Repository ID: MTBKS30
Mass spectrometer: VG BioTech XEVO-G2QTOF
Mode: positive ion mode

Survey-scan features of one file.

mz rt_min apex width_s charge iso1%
270.136 1.73 1.4e2 3 - -
292.025 1.74 6.0e2 8 - -
278.123 1.74 3.4e2 13 - -
232.151 1.74 2.0e2 5 - -
259.073 1.74 1.5e2 3 - -
277.072 1.75 4.9e2 5 - -
263.068 1.75 4.8e2 5 - -
230.141 1.75 2.2e2 3 - -
239.114 1.76 5.2e2 3 - -
182.081 1.76 4.9e2 10 1 20
163.060 1.76 4.6e2 7 - -
293.028 1.76 3.7e2 6 - -
165.057 1.76 3.1e2 3 - -
202.148 1.76 2.8e2 8 - -
111.078 1.76 2.6e2 4 - -
242.162 1.76 2.5e2 4 - -
522.226 1.77 3.8e2 5 - -
205.069 1.77 2.1e2 4 - -
140.110 1.77 1.9e2 6 - -
192.100 1.77 1.7e2 6 - -
421.219 1.77 1.4e2 6 - -
142.050 1.79 3.1e2 7 - -
228.121 1.79 2.0e2 8 - -
321.094 1.79 1.4e2 7 - -
170.045 1.83 5.8e2 9 - -
93.069 1.83 4.6e2 4 - -
498.201 1.83 4.4e2 7 - -
146.163 1.83 3.8e2 12 - -
171.070 1.83 2.9e2 8 - -
632.226 1.83 2.7e2 5 - -
130.087 1.83 2.6e2 7 - -
273.187 1.83 2.3e2 7 - -
116.067 1.83 2.1e2 10 - -
227.135 1.83 2.0e2 8 - -
388.197 1.85 7.5e2 6 - -
416.190 1.85 6.3e2 5 - -
416.209 1.85 5.2e2 7 - -
328.124 1.85 5.1e2 6 - -
226.071 1.85 3.3e2 6 - -
174.119 1.85 2.6e2 9 - -
102.012 1.85 1.5e2 10 - -
202.072 1.85 1.4e2 7 - -
158.002 1.86 6.6e2 13 - -
206.101 1.86 4.1e2 8 - -
167.071 1.86 2.2e2 8 - -
184.060 1.86 2.2e2 7 - -
399.068 1.86 1.6e2 9 - -
86.096 1.88 5.8e2 4 - -
146.059 1.88 4.8e2 6 - -
242.157 1.88 3.6e2 15 - -
268.110 1.88 3.2e2 6 - -
153.054 1.88 3.2e2 6 - -
130.008 1.88 3.1e2 19 - -
260.110 1.88 2.7e2 8 - -
98.058 1.88 2.4e2 7 - -
198.073 1.88 2.0e2 9 - -
156.068 1.88 1.4e2 20 - -
238.084 1.88 1.3e2 6 - -
188.129 1.89 5.5e2 6 - -
237.091 1.89 2.8e2 10 - -
115.039 1.89 1.9e2 6 - -
152.056 1.90 5.5e2 5 - -
188.126 1.90 4.4e2 7 - -
143.035 1.90 3.2e2 9 - -
284.098 1.90 3.0e2 7 - -
146.166 1.90 2.5e2 11 - -
212.053 1.90 1.6e2 9 - -
117.053 1.90 1.6e2 14 - -
168.065 1.90 1.6e2 11 - -
196.061 1.90 1.3e2 8 - -
299.158 1.91 2.2e2 7 - -
171.992 1.91 2.1e2 16 - -
141.963 1.91 1.7e2 7 - -
139.039 1.95 4.4e2 6 - -
212.062 1.95 2.0e2 4 - -
169.047 1.95 1.8e2 8 - -
148.060 1.95 1.3e2 6 - -
186.075 1.96 4.7e2 9 - -
299.070 1.96 2.5e2 5 - -
172.096 1.96 1.5e2 10 - -
325.139 1.97 7.3e2 6 - -
355.109 1.97 6.9e2 9 - -
129.053 1.97 4.2e2 9 - -
346.111 1.97 3.8e2 2 - -
137.061 1.97 2.9e2 14 - -
170.078 1.97 2.7e2 5 - -
356.104 1.97 1.8e2 9 - -
233.097 1.97 1.6e2 11 - -
337.096 1.97 1.6e2 9 - -
208.044 1.97 1.5e2 7 - -
167.054 1.97 1.3e2 7 - -
184.061 1.98 6.5e2 6 - -
165.053 1.98 5.8e2 3 - -
353.086 1.98 4.5e2 6 - -
205.068 1.98 2.3e2 8 - -
337.088 1.98 1.8e2 6 - -
130.962 1.98 1.8e2 11 - -
182.981 1.98 1.8e2 10 - -
166.049 1.98 1.4e2 15 - -
154.088 1.98 1.3e2 3 - -
217.067 1.98 1.3e2 8 - -
198.078 2.00 5.7e2 6 - -
291.085 2.00 3.8e2 11 - -
151.038 2.00 2.7e2 13 - -
157.047 2.00 2.3e2 8 - -
411.066 2.00 1.6e2 10 - -
171.031 2.00 1.5e2 12 - -
137.057 2.01 3.2e2 4 - -
395.138 2.01 2.7e2 6 - -
140.034 2.01 2.4e2 8 - -
306.037 2.01 1.4e2 7 - -
353.079 2.03 3.9e2 8 - -
258.170 2.03 3.5e2 7 - -
141.954 2.03 2.3e2 12 - -
147.069 2.03 2.2e2 9 - -
145.048 2.05 7.0e2 6 - -
258.094 2.05 4.6e2 6 - -
462.233 2.05 3.5e2 6 - -
253.127 2.05 3.1e2 8 - -
490.225 2.05 3.0e2 6 - -
163.059 2.05 2.9e2 7 - -
85.028 2.05 2.5e2 7 - -
182.079 2.05 2.3e2 11 - -
282.155 2.05 1.9e2 5 - -
115.076 2.05 1.3e2 6 - -
303.078 2.08 5.9e2 8 - -
127.039 2.08 5.0e2 8 - -
423.144 2.08 4.4e2 6 - -
318.042 2.08 4.1e2 6 - -
184.058 2.08 3.5e2 5 - -
372.147 2.08 2.6e2 5 - -
138.057 2.08 2.5e2 7 - -
116.070 2.08 2.4e2 7 - -
528.207 2.08 2.3e2 7 - -
227.090 2.08 1.8e2 14 - -
167.077 2.08 1.5e2 9 - -
349.084 2.08 1.5e2 8 - -
174.971 2.08 1.5e2 8 - -
209.087 2.10 7.0e2 2 - -
303.089 2.10 6.1e2 5 - -
166.072 2.10 3.7e2 4 - -
460.209 2.10 2.6e2 6 - -
335.124 2.10 2.6e2 7 - -
237.084 2.10 2.0e2 8 - -
310.188 2.10 1.9e2 5 - -
119.033 2.10 1.7e2 5 - -
397.181 2.11 4.4e2 7 - -
125.062 2.11 2.1e2 6 - -
207.070 2.11 2.0e2 5 - -
195.069 2.12 3.9e2 9 - -
153.054 2.12 3.6e2 8 - -
386.144 2.12 2.7e2 7 - -
397.187 2.12 2.5e2 7 - -
193.098 2.12 2.2e2 10 - -
476.126 2.12 1.9e2 15 - -
306.159 2.12 1.6e2 4 - -
281.110 2.13 4.9e2 5 - -
530.187 2.13 4.5e2 4 - -
182.116 2.13 2.1e2 4 - -
306.154 2.13 1.8e2 9 - -
85.064 2.13 1.6e2 14 - -
225.083 2.14 4.0e2 4 - -
168.065 2.14 2.5e2 8 - -
169.051 2.14 2.5e2 7 - -
334.146 2.14 2.3e2 3 - -
365.128 2.14 2.1e2 8 - -
325.142 2.14 1.8e2 4 - -
144.101 2.15 5.1e2 5 - -
150.073 2.15 4.4e2 4 - -
467.037 2.15 1.9e2 8 - -
190.106 2.16 5.8e2 6 - -
331.078 2.16 2.7e2 8 - -
158.080 2.16 2.4e2 5 - -
254.140 2.16 2.3e2 3 - -
460.219 2.16 1.9e2 10 - -
139.033 2.16 1.9e2 8 - -
140.068 2.16 1.8e2 3 - -
110.020 2.16 1.5e2 7 - -
109.030 2.16 1.4e2 6 - -
400.149 2.17 2.7e2 2 - -
338.181 2.17 2.3e2 7 - -
474.151 2.17 1.4e2 5 - -
458.160 2.18 6.4e2 9 - -
177.102 2.18 4.3e2 4 - -
371.098 2.18 2.6e2 5 - -
131.070 2.18 2.6e2 6 - -
413.189 2.18 2.5e2 4 - -
533.202 2.18 2.5e2 7 - -
111.044 2.18 2.5e2 5 - -
212.091 2.18 1.5e2 7 - -
154.989 2.18 1.4e2 7 - -
130.966 2.21 5.0e2 14 - -
186.955 2.21 2.3e2 3 - -
171.995 2.21 2.2e2 6 - -
141.054 2.21 2.0e2 5 - -
154.086 2.21 1.8e2 8 - -
113.059 2.21 1.7e2 22 - -
195.110 2.21 1.6e2 5 - -
249.126 2.22 2.5e2 6 - -
157.046 2.22 1.9e2 9 - -
291.091 2.22 1.8e2 7 - -
85.026 2.22 1.3e2 5 - -
316.135 2.23 3.5e2 2 - -
356.106 2.23 3.5e2 9 - -
337.093 2.23 2.9e2 7 - -
182.982 2.23 2.0e2 8 - -
141.057 2.23 1.5e2 8 - -
401.142 2.23 1.5e2 6 - -
209.084 2.24 6.3e2 4 - -
746.171 2.24 6.0e2 3 - -
191.073 2.24 5.6e2 6 - -
147.042 2.24 5.1e2 3 - -
249.122 2.24 4.7e2 6 - -
153.056 2.24 4.4e2 14 - -
369.113 2.24 3.7e2 6 - -
201.111 2.24 2.7e2 3 - -
85.029 2.24 2.1e2 5 - -
527.177 2.24 2.1e2 8 - -
171.063 2.24 2.0e2 9 - -
297.117 2.25 7.3e2 8 - -
382.035 2.25 6.9e2 5 - -
392.191 2.25 4.9e2 5 - -
168.069 2.25 4.6e2 8 - -
107.050 2.25 2.9e2 4 - -
199.061 2.25 1.9e2 8 - -
203.076 2.25 1.7e2 3 - -
192.066 2.26 7.7e2 4 - -
305.075 2.26 3.1e2 5 - -
353.082 2.26 2.8e2 6 - -
531.188 2.26 2.0e2 4 - -
245.092 2.26 1.6e2 8 - -
145.049 2.27 4.8e2 9 - -
138.090 2.27 4.2e2 4 - -
107.045 2.27 1.8e2 8 - -
147.061 2.27 1.8e2 12 - -
139.073 2.27 1.7e2 6 - -
474.101 2.27 1.7e2 5 - -
173.082 2.27 1.5e2 10 - -
329.116 2.27 1.4e2 8 - -
362.141 2.29 5.3e2 7 - -
209.095 2.29 4.4e2 5 - -
193.091 2.29 2.8e2 4 - -
359.134 2.30 6.7e2 6 - -
182.118 2.30 5.4e2 5 - -
304.139 2.30 4.7e2 6 - -
413.050 2.30 3.4e2 4 - -
166.063 2.30 2.9e2 9 - -
142.083 2.30 2.5e2 4 - -
377.132 2.30 2.1e2 7 - -
97.027 2.30 1.8e2 7 - -
199.093 2.32 4.7e2 7 - -
806.188 2.32 4.2e2 5 - -
127.075 2.32 3.9e2 9 - -
544.247 2.32 2.0e2 8 - -
174.054 2.32 1.9e2 7 - -
183.064 2.35 6.7e2 7 - -
394.172 2.35 6.0e2 5 - -
357.133 2.35 5.3e2 5 - -
195.066 2.35 4.2e2 7 - -
109.064 2.35 3.5e2 5 - -
133.028 2.35 3.0e2 8 - -
514.217 2.35 2.8e2 6 - -
557.209 2.35 2.7e2 8 - -
184.068 2.35 2.0e2 6 - -
130.007 2.35 1.8e2 10 - -
210.078 2.35 1.7e2 10 - -
377.103 2.35 1.5e2 9 - -
197.044 2.35 1.5e2 7 - -
347.112 2.35 1.4e2 7 - -
202.049 2.37 2.8e2 5 - -
277.597 2.38 1.7e2 10 - -
385.113 2.39 4.4e2 3 - -
345.095 2.39 3.2e2 8 - -
240.157 2.39 1.6e2 6 - -
206.118 2.39 1.3e2 8 - -
331.078 2.40 4.3e2 8 - -
125.060 2.40 3.6e2 3 - -
200.094 2.40 2.2e2 9 - -
202.107 2.40 2.2e2 7 - -
130.050 2.40 2.1e2 12 - -
196.093 2.40 1.4e2 6 - -
250.190 2.41 7.7e2 12 - -
113.059 2.41 5.5e2 3 - -
369.996 2.41 5.4e2 2 - -
128.949 2.41 3.2e2 13 - -
170.054 2.41 3.1e2 2 - -
171.992 2.41 2.2e2 10 - -
137.022 2.42 6.0e2 6 - -
138.054 2.42 5.4e2 5 - -
181.047 2.42 3.0e2 7 - -
344.100 2.42 3.0e2 5 - -
335.116 2.42 2.6e2 8 - -
307.130 2.42 2.3e2 8 - -
371.094 2.42 1.9e2 8 - -
184.093 2.42 1.8e2 4 - -
177.054 2.44 6.3e2 6 - -
249.122 2.44 5.9e2 5 - -
234.113 2.44 3.1e2 5 - -
156.066 2.44 2.2e2 8 - -
127.036 2.44 2.1e2 15 - -
274.103 2.48 5.8e2 7 - -
676.162 2.48 4.5e2 7 1 36
131.070 2.48 3.4e2 7 - -
127.111 2.48 2.4e2 8 - -
111.019 2.48 2.3e2 13 - -
193.072 2.48 2.1e2 9 - -
85.027 2.48 1.8e2 13 - -
693.152 2.48 1.6e2 5 - -
365.122 2.49 7.6e2 5 - -
691.191 2.49 5.3e2 5 1 49
171.100 2.49 4.6e2 7 - -
158.081 2.49 3.6e2 5 - -
677.241 2.49 3.6e2 5 - -
143.070 2.49 2.6e2 8 - -
662.187 2.49 2.1e2 7 - -
154.989 2.49 1.6e2 17 - -
338.184 2.50 3.3e2 6 - -
337.091 2.50 2.5e2 5 - -
147.040 2.50 2.1e2 4 - -
727.221 2.50 1.4e2 3 - -
530.191 2.51 7.7e2 2 - -
693.163 2.51 2.6e2 13 - -
141.089 2.51 2.1e2 4 - -
398.200 2.51 2.1e2 2 - -
99.080 2.51 1.3e2 15 - -
515.108 2.52 5.4e2 3 - -
110.020 2.52 2.0e2 37 - -
170.081 2.52 1.6e2 13 - -
338.171 2.52 1.6e2 3 - -
397.196 2.53 4.7e2 3 - -
151.076 2.53 2.4e2 4 - -
259.078 2.53 2.0e2 4 - -
129.056 2.53 1.4e2 10 - -
477.222 2.53 4.3e2 5 - -
417.202 2.53 4.3e2 3 - -
194.117 2.53 3.0e2 6 - -
319.125 2.53 1.9e2 3 - -
224.093 2.53 1.7e2 3 - -
386.183 2.53 1.4e2 8 - -
449.145 2.54 5.7e2 8 - -
178.048 2.54 3.8e2 3 - -
186.955 2.54 3.7e2 19 - -
154.087 2.54 3.3e2 6 - -
393.175 2.54 2.5e2 7 - -
308.120 2.54 1.8e2 4 - -
180.067 2.54 1.5e2 7 - -
692.172 2.56 5.3e2 7 - -
402.204 2.56 5.0e2 6 - -
387.209 2.56 2.6e2 5 - -
393.188 2.56 2.5e2 4 - -
456.238 2.56 2.4e2 4 - -
220.025 2.56 2.0e2 4 - -
163.059 2.56 1.8e2 4 - -
464.098 2.56 1.6e2 3 - -
403.228 2.56 1.4e2 4 - -
97.027 2.56 1.3e2 4 - -
199.060 2.57 6.5e2 4 - -
204.029 2.57 4.4e2 5 - -
135.099 2.57 4.3e2 5 - -
187.095 2.57 4.1e2 4 - -
209.153 2.57 3.3e2 7 - -
676.173 2.57 2.8e2 15 - -
450.143 2.57 2.4e2 7 - -
517.115 2.57 2.2e2 5 - -
689.170 2.57 2.2e2 11 - -
138.090 2.57 1.6e2 7 - -
153.053 2.57 1.6e2 4 - -
155.070 2.59 4.1e2 5 - -
332.130 2.59 1.7e2 6 - -
144.100 2.59 1.7e2 4 - -
171.992 2.59 1.3e2 6 - -
456.144 2.62 1.4e2 6 - -
726.238 2.62 1.3e2 5 - -
324.205 2.62 1.2e2 5 - -
151.111 2.62 6.5e2 5 - -
153.092 2.62 2.2e2 6 - -
169.084 2.62 2.0e2 14 - -
447.114 2.62 1.6e2 6 - -
325.140 2.62 1.3e2 6 - -
145.082 2.62 1.3e2 8 - -
169.122 2.63 3.8e2 6 - -
182.119 2.63 2.9e2 3 - -
516.124 2.63 2.9e2 9 - -
128.950 2.63 2.0e2 8 - -
101.095 2.63 1.8e2 3 - -
464.161 2.64 3.6e2 4 - -
169.976 2.64 2.4e2 19 - -
225.143 2.64 1.9e2 4 - -
289.116 2.64 1.7e2 9 - -
127.110 2.64 1.5e2 4 - -
404.226 2.65 6.2e2 3 - -
350.091 2.65 4.9e2 2 - -
172.096 2.65 4.1e2 3 - -
115.073 2.65 2.8e2 7 - -
221.078 2.65 2.6e2 4 - -
258.132 2.65 1.3e2 9 - -
137.059 2.65 6.9e2 4 - -
167.066 2.65 3.4e2 5 - -
481.196 2.65 3.0e2 5 - -
125.095 2.65 2.4e2 8 - -
